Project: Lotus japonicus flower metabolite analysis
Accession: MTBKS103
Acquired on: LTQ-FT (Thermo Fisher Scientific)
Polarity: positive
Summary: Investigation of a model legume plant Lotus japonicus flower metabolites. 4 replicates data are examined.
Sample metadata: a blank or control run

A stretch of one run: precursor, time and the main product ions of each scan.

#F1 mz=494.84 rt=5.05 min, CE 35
221.08 22
221.76 16
243.08 15
273.58 15
291.36 31
300.06 13
301.75 30
332.24 19
348.35 22
381.42 26
404.70 12
406.09 14
411.70 13
435.14 17
447.13 29
448.05 25
449.27 18
452.29 22
453.12 76
453.76 999
454.71 34
461.98 12
463.26 12
465.26 24
470.56 53
471.52 97
472.61 37
473.46 22
475.24 75
476.40 69
477.30 36
480.54 30
481.52 40
482.44 122
483.70 64
484.56 18

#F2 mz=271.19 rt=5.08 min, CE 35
84.72 33
88.18 16
127.13 187
130.18 23
146.92 23
154.02 35
163.04 58
171.16 18
189.22 132
197.26 31
203.29 59
211.24 41
212.37 46
215.33 55
222.59 22
224.03 18
224.90 87
226.96 46
229.10 541
230.11 999
230.97 288
233.15 100
234.46 63
237.08 28
242.93 28
246.80 150
247.91 142
248.79 74
249.59 103
250.31 47
251.29 68
252.12 48
252.97 537
254.25 189
263.19 114
271.34 219

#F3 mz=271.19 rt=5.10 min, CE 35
85.12 66
98.14 28
109.06 32
114.28 45
121.00 24
126.97 88
130.16 31
133.21 23
155.40 61
161.51 64
172.14 27
187.44 57
189.25 100
198.09 84
211.28 34
212.73 22
214.16 36
215.60 23
225.11 100
227.08 98
229.00 440
230.05 999
230.87 442
241.12 36
241.95 36
245.94 26
247.87 361
251.05 41
252.14 216
253.05 559
254.15 121
255.14 285
257.40 96
260.48 112
265.12 39
271.20 86

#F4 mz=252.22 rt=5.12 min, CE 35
115.14 12
116.91 13
150.92 11
173.14 19
174.23 25
175.05 32
197.07 20
205.05 17
207.08 999
208.15 102
210.08 13
233.13 15
234.05 13
235.12 17

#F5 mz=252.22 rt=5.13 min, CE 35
115.01 15
117.00 13
151.15 12
173.14 19
174.00 11
175.11 50
197.25 12
205.19 15
207.09 999
208.09 81
233.09 26
235.11 16

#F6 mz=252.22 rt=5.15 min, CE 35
172.91 13
173.95 13
175.15 41
197.14 10
205.12 16
207.12 999
208.14 70
233.10 13
235.12 21

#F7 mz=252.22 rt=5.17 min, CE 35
115.02 12
174.01 17
175.09 28
197.31 15
205.31 10
207.08 999
208.19 71
210.02 12
233.25 12
235.04 11

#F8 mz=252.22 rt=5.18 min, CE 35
117.04 11
151.21 11
173.12 13
174.10 12
175.02 34
197.15 17
205.09 13
207.06 999
208.21 104
211.03 14
233.03 13
235.02 16

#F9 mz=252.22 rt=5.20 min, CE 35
114.90 10
173.03 16
174.09 19
175.02 38
197.08 12
205.07 15
207.07 999
208.13 100
235.08 17

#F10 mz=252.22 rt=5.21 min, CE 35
151.19 10
175.15 42
197.10 12
205.11 16
207.05 999
208.12 73
235.09 14

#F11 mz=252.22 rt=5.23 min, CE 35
172.98 15
174.06 20
175.03 41
197.07 16
205.07 13
207.04 999
208.14 102
233.31 14
235.18 16

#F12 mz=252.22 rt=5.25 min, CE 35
173.20 14
174.26 17
175.16 25
205.05 17
207.06 999
208.15 82
234.90 16

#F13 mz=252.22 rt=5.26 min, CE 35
173.11 14
174.14 15
175.05 20
197.08 13
205.05 19
207.06 999
208.15 92
233.01 11
235.02 17

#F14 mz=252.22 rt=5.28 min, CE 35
173.07 10
174.13 11
175.14 33
197.26 14
207.12 999
208.18 87
233.02 12
235.08 13

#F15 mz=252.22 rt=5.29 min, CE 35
173.01 16
174.00 10
175.16 29
197.20 10
207.12 999
208.20 67
235.20 14

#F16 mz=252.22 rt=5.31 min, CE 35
174.01 12
175.10 27
197.19 11
205.10 10
207.08 999
208.24 91
235.08 19

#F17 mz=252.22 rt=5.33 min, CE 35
173.03 17
174.12 12
175.15 21
197.21 15
207.08 999
208.17 89
235.24 16

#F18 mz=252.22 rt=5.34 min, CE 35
172.99 10
174.37 12
175.20 24
197.16 18
205.11 11
207.10 999
208.18 80
235.21 18

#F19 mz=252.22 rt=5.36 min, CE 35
173.21 10
174.01 16
175.09 16
197.17 20
207.11 999
208.20 97
233.14 10
235.16 20

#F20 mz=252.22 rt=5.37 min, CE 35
151.11 13
173.02 14
174.22 11
175.09 19
197.17 14
207.07 999
208.19 105
235.11 17

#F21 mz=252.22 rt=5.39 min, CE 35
174.99 26
197.19 10
207.08 999
208.08 105
234.99 24

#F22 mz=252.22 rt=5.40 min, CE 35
117.11 11
175.19 17
197.16 14
207.10 999
208.20 93
235.11 21

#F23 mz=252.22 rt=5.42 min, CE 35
173.08 15
175.08 28
197.11 17
207.10 999
208.22 105
235.00 12

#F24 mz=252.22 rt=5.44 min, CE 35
173.12 11
174.17 15
175.06 19
197.11 17
207.06 999
208.20 84
235.16 13

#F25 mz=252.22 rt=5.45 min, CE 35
174.01 12
175.10 18
207.05 999
208.16 86
235.10 16

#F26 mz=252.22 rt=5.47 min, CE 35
115.05 11
175.16 20
207.00 999
208.15 90
233.05 11
235.00 14

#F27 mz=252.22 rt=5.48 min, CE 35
175.11 15
197.10 16
207.06 999
208.19 89
234.95 11

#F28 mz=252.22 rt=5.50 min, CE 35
174.20 11
175.05 19
197.22 20
207.08 999
208.06 81
232.99 10
235.06 18

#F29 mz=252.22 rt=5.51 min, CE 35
151.14 13
175.04 38
197.10 13
207.07 999
208.13 96
233.20 14
235.17 13

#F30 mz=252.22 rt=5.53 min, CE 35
173.17 12
175.14 23
197.20 17
207.03 999
208.07 95

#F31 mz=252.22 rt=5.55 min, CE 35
173.19 12
174.10 15
175.03 19
197.16 12
207.08 999
208.18 87
235.13 13

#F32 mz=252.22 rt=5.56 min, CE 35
173.01 12
174.13 10
175.11 25
197.21 13
207.07 999
208.21 93
235.02 12

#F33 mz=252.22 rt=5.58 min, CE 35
173.21 11
175.12 14
207.05 999
208.03 94
233.18 16

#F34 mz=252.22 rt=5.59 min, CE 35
173.12 11
175.07 18
207.11 999
208.11 85
235.11 16

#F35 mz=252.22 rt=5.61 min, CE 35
174.47 14
175.23 30
207.07 999
208.07 94

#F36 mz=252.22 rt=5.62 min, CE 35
173.05 18
174.00 10
175.12 14
197.10 23
207.06 999
208.11 110
234.96 14

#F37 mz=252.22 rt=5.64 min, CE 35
174.06 11
175.00 25
207.06 999
208.19 90
235.07 22

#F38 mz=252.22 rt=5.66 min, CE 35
173.19 11
175.17 26
207.06 999
208.19 97
235.02 18

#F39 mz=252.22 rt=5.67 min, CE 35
173.11 13
175.09 23
207.07 999
208.10 99
234.94 24

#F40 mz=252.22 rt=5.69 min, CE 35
173.41 17
174.93 27
207.05 999
208.20 78
235.17 12
